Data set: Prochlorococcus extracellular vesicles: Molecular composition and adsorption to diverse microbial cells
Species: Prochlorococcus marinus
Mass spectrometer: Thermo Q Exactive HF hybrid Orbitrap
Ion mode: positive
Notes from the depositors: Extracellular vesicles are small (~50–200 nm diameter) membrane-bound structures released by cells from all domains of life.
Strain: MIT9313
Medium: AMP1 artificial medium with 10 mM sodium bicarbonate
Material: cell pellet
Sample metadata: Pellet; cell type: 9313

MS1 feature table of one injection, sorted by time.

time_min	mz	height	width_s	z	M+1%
11.46	312.053	2.8e5	17	-	-
11.46	323.081	2.3e5	9	-	-
11.46	327.099	1.5e5	9	-	-
11.46	392.126	1.5e5	7	2	79
11.46	476.148	1.4e5	7	2	83
11.46	356.096	1.3e5	6	-	-
11.46	331.092	1.2e5	8	-	-
11.46	477.146	1.2e5	6	-	-
11.46	172.073	1.1e5	8	-	-
11.46	270.060	9.0e4	14	-	-
11.46	129.668	8.6e4	8	-	-
11.46	629.222	7.5e4	4	-	-
11.46	153.113	7.0e4	81	-	-
11.46	499.131	6.7e4	6	-	-
11.46	359.066	5.8e4	10	-	-
11.46	216.066	5.7e4	7	-	-
11.47	358.164	5.8e5	7	1	17
11.47	253.096	2.8e5	11	-	-
11.47	267.077	2.6e5	12	-	-
11.47	447.169	1.9e5	6	-	-
11.47	169.046	1.6e5	44	-	-
11.47	399.085	1.5e5	11	1	44
11.47	116.035	1.4e5	11	-	-
11.47	146.617	1.3e5	10	-	-
11.47	651.204	1.2e5	6	-	-
11.47	147.538	1.1e5	10	-	-
11.47	320.091	1.1e5	8	-	-
11.47	252.144	1.1e5	58	-	-
11.47	487.142	9.5e4	6	-	-
11.47	309.089	9.5e4	16	-	-
11.47	190.082	9.3e4	13	-	-
11.47	184.093	9.1e4	8	-	-
11.47	423.183	7.7e4	6	-	-
11.47	130.434	7.5e4	7	-	-
11.47	380.134	6.2e4	10	-	-
11.47	199.180	5.9e4	86	-	-
11.49	237.083	4.8e5	11	1	17
11.49	102.055	4.5e5	10	-	-
11.49	483.153	4.2e5	9	-	-
11.49	319.092	2.5e5	8	2	48
11.49	461.184	2.4e5	7	1	34
11.49	484.155	2.4e5	8	-	-
11.49	226.050	2.2e5	13	-	-
11.49	485.152	1.5e5	7	-	-
11.49	185.032	1.3e5	7	-	-
11.49	399.635	1.3e5	4	2	71
11.49	112.040	1.2e5	10	-	-
11.49	393.126	1.2e5	6	-	-
11.49	176.067	1.2e5	11	-	-
11.49	403.117	1.1e5	5	-	-
11.49	357.092	1.0e5	11	-	-
11.49	637.188	1.0e5	5	-	-
11.49	183.160	8.7e4	121	-	-
11.49	410.124	7.7e4	6	-	-
11.49	382.106	5.8e4	9	-	-
11.50	209.038	5.9e5	16	1	13
11.50	131.047	2.9e5	11	-	-
11.50	268.063	2.4e5	15	-	-
11.50	228.083	1.7e5	11	-	-
11.50	399.134	1.5e5	7	-	-
11.50	295.074	1.4e5	17	-	-
11.50	593.416	1.2e5	12	-	-
11.50	447.347	1.1e5	13	-	-
11.50	338.099	9.2e4	9	-	-
11.50	483.657	9.0e4	6	-	-
11.50	224.055	8.6e4	19	-	-
11.50	609.210	8.4e4	4	-	-
11.50	102.034	8.3e4	66	-	-
11.50	313.054	7.7e4	10	-	-
11.50	446.168	6.7e4	6	-	-
11.50	293.146	6.7e4	5	-	-
11.52	206.103	1.2e5	9	-	-
11.52	307.056	1.1e5	14	-	-
11.52	107.061	9.8e4	13	-	-
11.52	85.029	7.7e4	14	-	-
11.52	361.076	7.4e4	8	-	-
11.52	395.088	7.3e4	11	-	-
11.52	229.078	7.0e4	10	-	-
11.52	356.042	5.6e4	6	-	-
11.55	180.054	8.5e4	39	-	-
11.55	150.077	6.4e4	24	-	-
11.55	162.103	5.6e4	14	-	-
11.56	485.102	1.6e5	8	-	-
11.56	140.057	6.4e4	13	-	-
11.56	326.053	5.6e4	7	-	-
11.58	223.021	6.7e4	7	-	-
11.58	437.049	6.6e4	16	-	-
11.59	239.021	5.0e5	10	-	-
11.59	221.023	2.9e5	9	-	-
11.59	271.008	9.5e4	15	-	-
11.59	437.997	8.4e4	10	-	-
11.59	83.015	5.9e4	14	-	-
11.59	352.980	5.7e4	6	-	-
11.59	461.066	5.6e4	8	-	-
11.61	237.987	3.1e5	7	-	-
11.61	379.025	1.2e5	10	-	-
11.61	396.037	9.1e4	13	-	-
11.61	222.024	8.6e4	7	-	-
11.61	460.032	6.7e4	6	-	-
11.61	454.961	5.6e4	6	-	-
